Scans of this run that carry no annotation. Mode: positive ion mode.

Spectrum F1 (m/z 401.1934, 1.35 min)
159.043:100 187.042:62 116.029:47 72.029:22 215.113:10 160.048:8 142.015:6 70.013:5 188.045:5 158.057:5 86.049:4 241.100:4 129.063:4 141.029:4 113.029:3 258.122:3 286.122:3 102.012:3

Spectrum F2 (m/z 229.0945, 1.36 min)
141.066:100 113.066:63 112.993:22 84.991:20 86.049:17 116.031:13 169.066:10 70.012:9 72.028:8 211.084:8 84.033:7 96.036:6 142.067:6 169.046:6 122.040:5 83.996:5 114.071:4 69.019:4

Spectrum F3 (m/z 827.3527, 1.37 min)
274.073:100 706.364:40 292.087:38 516.263:16 707.370:14 275.076:13 167.002:10 342.151:10 204.059:9 256.060:9 484.233:9 417.191:7 302.116:7 498.254:7 197.019:6 399.178:6 186.045:6 366.127:6

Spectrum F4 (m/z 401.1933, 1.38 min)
159.043:100 187.042:56 116.030:52 72.030:28 215.116:8 142.014:8 160.046:7 241.094:6 114.013:5 286.123:4 70.014:4 188.044:3 86.049:3 115.993:3 129.062:3 117.033:2 102.013:2 141.030:2

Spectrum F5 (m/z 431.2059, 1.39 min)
199.044:100 116.030:83 217.057:77 171.045:71 189.058:59 126.016:51 215.114:46 173.097:45 72.030:36 197.101:32 270.125:29 298.122:28 143.046:26 86.048:18 98.016:14 185.061:14 102.011:12 125.030:12

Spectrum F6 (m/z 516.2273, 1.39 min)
302.119:100 155.048:34 303.120:20 286.085:15 514.257:12 205.055:12 70.013:12 187.080:11 127.047:10 148.025:10 116.029:6 186.095:6 304.098:6 288.185:6 211.083:5 203.040:5 285.101:5 385.213:4

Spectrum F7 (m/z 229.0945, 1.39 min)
141.065:100 113.066:56 84.993:25 86.049:24 112.994:16 116.030:10 169.064:9 96.034:7 142.066:5 121.033:4 211.082:4 122.031:4 129.064:4 84.034:4 83.997:3 156.067:3 168.046:3 87.994:3

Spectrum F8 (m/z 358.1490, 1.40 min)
83.996:100 86.049:84 197.101:71 163.043:66 116.030:65 141.066:55 167.049:40 171.045:39 211.082:36 183.085:34 104.989:30 70.013:29 129.028:29 118.047:28 102.010:28 169.065:24 134.007:22 195.049:20

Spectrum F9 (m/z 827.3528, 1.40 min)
274.074:100 706.365:40 292.086:38 707.367:19 167.002:16 516.258:15 275.076:15 204.060:14 197.017:13 498.248:13 587.304:9 256.062:8 302.121:8 417.191:8 286.118:7 504.224:7 399.180:7 186.046:6

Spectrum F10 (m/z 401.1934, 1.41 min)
159.043:100 187.042:55 116.029:44 72.029:21 215.114:13 160.046:8 142.014:7 241.096:7 70.013:5 188.045:4 286.120:3 141.030:3 113.028:3 114.013:2 117.033:2

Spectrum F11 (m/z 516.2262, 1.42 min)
302.118:100 155.048:24 303.119:14 286.085:14 514.258:12 70.013:11 187.079:10 205.054:10 148.026:9 141.066:7 86.049:7 127.047:7 130.011:6 304.098:5 186.095:5 288.188:5 211.084:4 102.012:4

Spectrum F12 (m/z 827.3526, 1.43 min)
274.074:100 292.084:43 706.366:29 167.003:16 707.364:15 516.261:13 204.061:12 275.076:11 256.063:11 197.016:10 498.252:9 688.356:7 399.183:7 302.121:7 569.295:7 276.078:7 342.150:7 179.005:6

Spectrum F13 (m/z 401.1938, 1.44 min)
159.043:100 187.042:48 116.029:42 72.029:23 142.013:7 215.113:7 160.047:5 241.097:5 70.012:4 188.045:4 117.032:3 113.028:3 240.113:2 141.029:2 286.126:2 114.015:2 213.097:2

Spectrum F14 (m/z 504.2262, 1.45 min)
133.023:100 244.071:74 243.112:59 197.101:29 132.064:28 129.028:23 216.074:17 83.996:17 199.044:15 328.099:14 182.015:14 373.125:13 227.042:12 102.011:12 171.046:11 187.078:11 217.057:11 198.059:11

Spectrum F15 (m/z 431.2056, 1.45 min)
199.044:100 116.029:83 217.057:77 189.057:61 171.045:60 126.016:44 72.030:37 215.113:27 298.123:26 197.101:23 270.125:23 143.046:21 173.098:19 130.011:14 86.048:13 133.022:12 98.015:11 200.047:11

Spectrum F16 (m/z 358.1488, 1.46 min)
83.996:100 197.100:64 163.044:61 167.049:50 141.066:47 104.989:46 211.083:43 86.048:43 102.011:41 118.045:40 169.066:40 116.029:38 171.047:37 129.028:36 183.084:31 195.050:25 130.010:22 113.067:19

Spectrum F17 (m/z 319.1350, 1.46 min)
144.066:100 72.030:27 130.011:24 142.051:22 83.996:21 148.024:18 102.010:14 143.052:6 188.040:6 84.033:6 110.029:5 159.056:5 145.075:4 230.995:4 129.065:4 95.015:3 145.008:3 210.019:3

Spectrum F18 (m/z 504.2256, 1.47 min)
133.023:100 244.071:60 243.112:55 197.101:26 132.064:25 129.028:24 182.014:17 102.011:15 199.045:15 83.996:15 245.057:12 227.042:12 216.073:11 217.057:11 198.060:10 373.126:9 356.096:9 241.060:9

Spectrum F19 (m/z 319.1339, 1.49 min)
144.067:100 72.028:31 83.997:30 130.012:28 148.026:27 102.011:27 142.050:20 110.028:13 145.071:10 129.065:6 120.039:6 84.032:4 227.068:4 91.008:4 146.026:3 185.054:3 228.111:3 170.034:3

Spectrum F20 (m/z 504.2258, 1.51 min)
133.023:100 244.071:68 243.111:56 197.101:30 129.027:22 132.063:22 182.015:17 199.044:17 216.073:17 83.996:15 241.060:14 217.058:13 102.010:13 227.043:13 86.048:12 198.059:12 245.060:11 147.042:11

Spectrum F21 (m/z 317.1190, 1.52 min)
149.024:100 104.990:48 144.067:43 142.051:42 130.012:32 148.025:32 83.996:27 72.029:24 102.011:24 150.028:12 84.033:9 86.048:9 98.931:9 197.056:8 157.066:7 129.063:6 146.026:6 185.025:6

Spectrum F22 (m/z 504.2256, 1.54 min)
133.022:100 244.071:62 243.111:57 197.100:30 132.064:25 129.027:24 83.996:24 102.010:17 199.045:17 198.060:15 216.072:14 182.015:14 227.042:13 217.057:12 245.061:11 356.097:11 328.097:10 373.123:10

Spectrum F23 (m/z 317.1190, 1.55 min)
149.024:100 142.050:42 104.991:41 148.026:36 130.011:26 83.996:25 102.011:24 144.067:19 72.029:14 84.031:9 143.009:7 146.025:7 197.054:7 188.043:7 143.052:6 86.046:6 150.027:6 116.944:5

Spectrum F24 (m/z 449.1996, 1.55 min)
185.062:100 116.029:78 104.009:77 130.048:61 203.074:60 175.078:58 141.029:43 247.088:37 157.064:34 130.012:31 171.081:27 186.066:21 187.114:20 159.044:20 83.996:19 86.047:19 215.114:18 102.011:17

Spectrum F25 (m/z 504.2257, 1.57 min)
133.023:100 243.111:66 244.071:62 197.101:37 132.064:31 217.057:31 199.044:24 245.056:24 102.011:23 227.041:22 83.997:18 182.014:18 181.029:17 129.027:16 216.073:16 147.040:13 244.115:13 328.098:13

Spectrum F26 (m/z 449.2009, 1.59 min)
185.063:100 104.010:81 175.077:64 116.030:63 247.090:54 130.048:54 203.077:50 157.064:38 141.032:29 86.049:27 129.065:23 187.114:19 130.014:16 131.052:15 205.073:15 159.044:15 199.080:15 186.068:14

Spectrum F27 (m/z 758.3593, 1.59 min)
286.122:100 187.042:39 401.192:37 241.095:26 413.194:26 287.125:20 116.030:19 215.115:17 258.123:14 296.108:11 402.196:11 344.166:9 414.197:8 72.030:8 639.267:7 365.132:6 227.079:5 159.043:5

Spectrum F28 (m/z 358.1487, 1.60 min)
197.100:100 86.049:81 83.997:39 134.007:32 87.992:16 198.105:11 115.994:11 129.028:11 141.065:9 141.029:9 87.052:7 104.990:6 163.045:5 211.082:5 152.073:5 116.029:4 169.064:4 167.049:4

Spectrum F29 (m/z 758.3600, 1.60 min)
286.122:100 401.194:36 187.043:35 215.113:22 241.097:21 116.029:20 287.124:19 413.195:18 258.125:16 344.172:9 296.107:9 72.030:8 402.197:8 159.043:6 365.135:6 755.256:6 522.179:5 414.199:5

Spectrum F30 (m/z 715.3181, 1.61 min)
134.007:100 197.101:64 358.148:38 225.099:30 198.105:7 247.107:6 226.100:6 286.119:6 86.049:6 135.011:5 115.993:5 340.137:5 359.150:4 87.992:4 339.106:3 116.030:3 401.191:3 357.115:3

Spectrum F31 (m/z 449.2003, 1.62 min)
185.062:100 175.079:100 116.029:99 104.009:83 130.048:83 203.076:62 141.031:61 157.064:55 187.116:38 247.087:37 235.071:25 112.035:24 197.101:21 130.011:21 297.036:21 205.071:19 86.049:18 129.069:17

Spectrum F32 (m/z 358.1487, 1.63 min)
197.101:100 86.049:79 83.996:45 134.007:35 87.992:15 115.993:13 129.027:12 141.030:9 198.104:7 73.973:5 87.052:5 163.044:5 141.066:4 152.072:4 211.084:4 225.099:4 113.029:3 104.989:3

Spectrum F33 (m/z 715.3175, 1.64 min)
134.007:100 197.101:57 225.099:33 358.149:27 198.105:6 359.153:6 340.137:6 226.101:4 247.108:4 115.993:4 87.992:4 135.010:4 86.048:3 211.083:3 286.121:2 342.155:2 339.102:2

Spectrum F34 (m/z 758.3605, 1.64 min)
286.122:100 187.043:36 401.194:33 241.095:24 116.030:24 258.124:18 215.114:17 287.125:15 413.194:12 72.029:9 296.106:8 402.198:8 344.168:7 159.044:7 402.115:6 365.134:5 393.132:4 639.259:4

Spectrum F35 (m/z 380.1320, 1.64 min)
380.134:100 155.993:98 219.086:48 265.095:44 197.099:39 247.082:36 370.117:32 259.074:25 277.088:19 134.005:18 120.039:18 110.028:18 371.118:17 83.998:16 260.076:15 198.106:15 86.047:13 271.078:12

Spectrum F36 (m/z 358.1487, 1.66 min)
197.101:100 86.049:75 83.996:37 134.007:36 87.993:13 129.027:10 141.030:9 115.993:9 198.104:8 73.973:6 225.100:5 152.074:4 87.052:4 163.043:4 104.991:4 247.106:3 211.082:3 141.065:3

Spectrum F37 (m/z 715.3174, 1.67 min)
134.007:100 197.101:70 225.099:32 358.149:30 198.103:8 340.137:7 359.152:7 115.993:6 247.107:6 135.011:5 226.102:5 87.992:4 86.049:3 286.121:3 136.011:2

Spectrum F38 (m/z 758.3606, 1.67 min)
286.121:100 187.042:33 401.194:30 241.096:21 215.113:20 116.029:18 287.125:16 258.124:15 413.195:12 402.197:10 344.170:8 402.119:7 296.108:7 72.029:6 393.130:4 522.178:4 159.044:4 365.133:4

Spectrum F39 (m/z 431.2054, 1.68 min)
199.044:100 217.058:97 171.045:79 116.030:78 189.060:76 126.016:56 215.113:44 197.101:40 298.125:37 270.129:34 72.030:34 129.063:28 143.045:25 86.049:19 143.084:18 200.042:16 130.011:16 173.096:14

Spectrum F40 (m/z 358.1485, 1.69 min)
197.101:100 86.049:76 83.996:36 134.007:34 115.993:14 87.992:13 129.027:10 198.104:8 141.029:8 73.973:6 152.073:5 113.030:4 87.052:4 225.100:4 247.105:4 104.991:3 85.000:3 163.043:2

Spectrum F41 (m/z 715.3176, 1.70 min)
134.007:100 197.101:68 225.099:32 358.148:29 198.103:8 359.153:6 340.137:6 247.106:5 115.993:5 135.011:5 86.049:5 226.102:4 87.992:3 357.117:2

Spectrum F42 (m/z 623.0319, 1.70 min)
623.032:100 540.003:77 477.984:31 558.014:28 455.980:15 393.960:15 475.988:14 413.967:11 415.963:11 331.939:10 541.003:9 351.947:6 457.980:5 353.942:4 289.926:4 478.984:4

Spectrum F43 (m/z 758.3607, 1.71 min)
286.122:100 401.194:32 187.042:30 241.095:24 116.029:22 215.113:19 258.124:15 287.125:15 413.191:12 344.168:10 296.105:9 72.029:8 402.118:8 402.198:7 522.180:6 159.042:6 167.049:5 639.264:5

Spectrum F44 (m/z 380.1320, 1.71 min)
380.132:100 155.993:53 219.086:34 259.073:26 197.100:23 277.089:20 290.130:18 265.095:17 370.116:16 120.041:15 86.049:13 247.085:12 317.095:10 352.108:9 134.008:8 198.103:8 207.127:8 232.052:8

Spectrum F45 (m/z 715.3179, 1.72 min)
134.007:100 197.101:72 358.148:30 225.099:28 198.104:7 86.049:6 115.993:6 87.993:5 135.010:5 247.108:5 340.137:4 359.153:4 226.101:3 357.115:2 211.081:2 414.108:2

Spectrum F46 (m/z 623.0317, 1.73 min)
623.031:100 540.003:76 558.013:29 477.984:26 393.960:14 475.987:14 455.980:11 413.967:9 415.962:9 541.003:7 331.939:6 351.948:5 289.925:4 457.975:4

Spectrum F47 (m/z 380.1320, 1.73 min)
380.135:100 155.994:71 86.049:42 259.078:38 197.102:31 219.086:31 247.084:28 370.119:25 207.121:24 277.088:24 265.099:24 120.039:18 164.075:17 102.011:17 83.996:15 134.007:14 316.099:14 235.130:12

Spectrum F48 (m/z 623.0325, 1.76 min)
623.032:100 540.003:86 558.014:31 477.984:30 475.987:17 393.960:17 455.980:14 413.969:14 541.006:10 415.963:10 331.940:7 351.948:5 457.977:4 289.925:4 333.935:4

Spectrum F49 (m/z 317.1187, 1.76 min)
149.025:100 142.050:60 188.041:57 148.024:47 83.996:41 130.012:39 72.029:37 146.025:34 104.990:33 102.010:29 159.058:29 197.099:18 150.028:17 173.097:16 86.048:14 98.930:13 144.040:12 129.029:11

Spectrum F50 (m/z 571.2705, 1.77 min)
187.079:100 268.073:41 227.080:38 199.081:24 286.085:22 188.083:16 370.117:15 197.100:12 367.149:11 258.087:11 70.013:11 225.099:10 414.107:8 240.074:8 340.176:8 339.154:8 228.081:6 147.042:6

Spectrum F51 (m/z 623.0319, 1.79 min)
623.032:100 540.003:93 477.984:38 558.014:33 475.988:18 393.960:18 455.979:17 415.964:14 413.968:14 541.004:9 331.939:9 351.947:9 289.926:6 353.943:5 287.929:5 291.922:4 457.978:4 559.019:4

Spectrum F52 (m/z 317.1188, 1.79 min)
149.025:100 142.051:65 130.012:61 188.042:48 148.025:44 146.024:36 104.990:33 83.996:32 102.011:31 86.049:26 159.057:19 72.029:19 197.101:14 150.027:14 170.029:14 144.048:12 132.045:10 118.025:9

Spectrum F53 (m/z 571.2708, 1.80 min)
187.078:100 268.073:43 227.079:36 414.105:19 370.117:19 286.085:18 367.148:17 199.081:17 258.088:16 188.082:13 339.150:12 197.100:12 235.070:10 240.073:10 147.040:10 185.027:9 340.172:7 74.009:7

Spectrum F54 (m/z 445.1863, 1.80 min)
130.012:100 102.010:68 147.041:44 129.063:38 241.059:31 142.050:30 104.009:28 197.100:25 86.050:23 116.029:22 199.078:22 83.997:18 185.065:18 130.047:18 258.091:16 70.013:16 129.027:15 231.072:14

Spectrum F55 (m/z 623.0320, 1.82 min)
623.033:100 540.003:80 477.983:30 558.014:30 393.961:17 475.987:15 455.980:14 415.963:12 413.967:9 331.940:9 541.006:8 351.946:6 289.926:5 457.977:5

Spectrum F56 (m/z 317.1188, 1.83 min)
149.025:100 188.041:64 142.050:57 83.997:45 104.990:42 130.011:41 159.057:37 146.024:36 148.026:33 102.011:28 72.029:18 197.102:17 150.030:17 86.049:17 129.026:13 144.044:9 170.031:9 132.042:8

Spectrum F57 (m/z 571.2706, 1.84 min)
187.079:100 268.073:46 227.079:44 199.080:29 286.086:27 370.116:19 235.072:17 197.103:17 258.087:16 225.100:13 188.082:13 240.076:11 72.028:9 367.147:9 187.043:8 339.154:8 253.071:8 414.111:8

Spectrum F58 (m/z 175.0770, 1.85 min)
86.049:100 98.930:27 116.946:11 134.960:8 132.920:7 148.053:6 152.972:5

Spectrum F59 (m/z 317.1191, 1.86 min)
149.024:100 142.050:65 130.012:61 83.996:57 188.042:56 104.990:44 146.025:37 148.026:37 102.011:28 159.058:25 72.029:18 197.100:15 144.045:12 86.049:11 132.043:11 150.027:10 143.015:7 129.028:7

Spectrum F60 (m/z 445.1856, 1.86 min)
130.012:100 102.011:56 147.041:46 241.060:37 83.995:33 142.050:31 86.049:24 120.042:19 197.101:18 129.063:17 129.027:15 183.084:14 299.106:14 72.029:13 132.064:13 185.063:12 157.064:11 148.043:11

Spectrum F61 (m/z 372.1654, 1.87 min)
197.101:100 86.049:50 134.007:26 83.996:25 148.026:17 197.062:15 102.011:14 130.012:12 225.099:10 129.027:9 115.993:9 198.103:6 132.065:6 141.029:5 87.992:5 154.049:3 149.034:3 84.030:3

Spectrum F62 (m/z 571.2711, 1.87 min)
187.079:100 227.078:34 268.074:32 199.081:23 286.087:18 370.118:16 367.147:15 258.090:11 235.070:10 197.100:10 188.082:9 394.148:8 70.015:7 215.114:7 185.025:7 339.153:7 340.171:7 72.031:7

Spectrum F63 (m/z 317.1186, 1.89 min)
149.026:100 130.011:85 146.024:55 188.041:54 142.050:53 148.026:49 83.995:49 104.990:41 102.011:28 72.030:27 159.056:22 197.102:14 98.928:13 86.048:11 144.045:11 150.028:9 132.039:8 143.011:8

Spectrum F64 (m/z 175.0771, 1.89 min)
86.049:100 98.931:33 116.944:11 132.921:8 133.034:7 72.886:7 134.965:6 148.054:6 130.027:5 150.936:5

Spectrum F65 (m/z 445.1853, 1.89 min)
130.011:100 102.011:62 147.041:57 83.997:40 241.059:37 86.049:34 142.050:27 183.083:22 258.087:21 129.062:18 225.099:15 130.046:14 132.063:14 231.078:13 154.053:12 281.096:12 240.076:12 84.032:11

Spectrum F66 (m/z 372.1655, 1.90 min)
197.101:100 86.049:46 134.008:25 83.996:20 129.028:20 130.012:19 148.024:18 197.063:11 198.105:9 102.010:8 141.029:6 149.026:5 169.103:5 115.993:4 154.048:4 225.096:4 247.110:4 129.064:3

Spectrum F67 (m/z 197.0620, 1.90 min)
150.934:100 132.921:75 116.946:42 98.932:28 90.901:26 134.958:20 168.948:18 173.952:17 72.885:14 155.942:14 70.907:13 152.975:8 142.918:7 72.030:6 111.940:6 148.942:6 138.027:6 154.043:6

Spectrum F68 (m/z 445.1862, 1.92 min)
130.012:100 83.996:69 147.042:56 102.011:49 241.059:30 142.051:28 183.084:16 271.110:16 129.065:15 101.026:14 132.065:14 86.049:13 185.063:11 197.101:11 225.101:11 195.047:10 195.085:10 211.081:10

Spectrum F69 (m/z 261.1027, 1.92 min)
98.931:100 107.006:80 136.038:77 116.945:50 154.041:37 155.048:33 134.959:30 152.971:22 261.102:17 70.014:15 98.014:15 156.049:12 119.009:11 137.042:10 194.990:10 91.008:9 113.029:8 130.028:8

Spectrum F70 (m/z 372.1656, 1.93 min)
197.101:100 86.048:51 134.007:24 148.025:19 83.996:17 130.011:17 129.027:16 102.012:9 225.098:7 141.030:7 154.052:7 198.105:6 87.992:5 169.106:4 132.062:3 73.974:3 333.036:3 152.076:3

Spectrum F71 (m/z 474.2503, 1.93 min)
243.110:100 214.093:98 197.101:78 216.073:60 244.070:45 169.065:41 72.029:41 209.030:40 132.064:40 156.043:35 86.049:34 186.096:31 341.123:30 170.028:29 197.064:28 277.100:25 110.028:24 294.128:23

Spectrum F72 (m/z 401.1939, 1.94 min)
159.043:100 187.042:62 116.030:41 72.029:20 215.114:12 160.047:9 70.013:7 258.121:5 141.031:5 241.095:5 188.046:5 113.028:5 286.123:4 259.081:4 142.013:4 269.065:3 189.033:3 129.064:3

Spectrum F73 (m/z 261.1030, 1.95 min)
98.931:100 136.039:59 116.945:58 107.006:48 154.040:39 134.958:37 155.047:31 113.029:13 98.015:12 194.990:11 91.008:11 130.027:10 152.973:10 119.008:9 70.013:9 261.104:9 188.079:8 120.042:6

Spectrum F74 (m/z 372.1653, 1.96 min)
197.101:100 86.049:40 134.007:29 148.026:25 83.996:22 130.012:16 129.027:14 102.011:9 141.031:8 87.992:8 225.099:5 333.040:4 198.106:4 169.103:3 73.973:3 330.083:3 312.082:3 133.028:3

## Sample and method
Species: Photobacterium galatheae
Mass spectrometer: impact HD
Study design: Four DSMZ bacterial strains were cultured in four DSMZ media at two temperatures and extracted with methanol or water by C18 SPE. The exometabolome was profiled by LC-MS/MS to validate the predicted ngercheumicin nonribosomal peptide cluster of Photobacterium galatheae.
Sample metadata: strain: DSM 100496; medium: DSMZ medium 535; extract: water; setting: growth temperature 28 C
Study: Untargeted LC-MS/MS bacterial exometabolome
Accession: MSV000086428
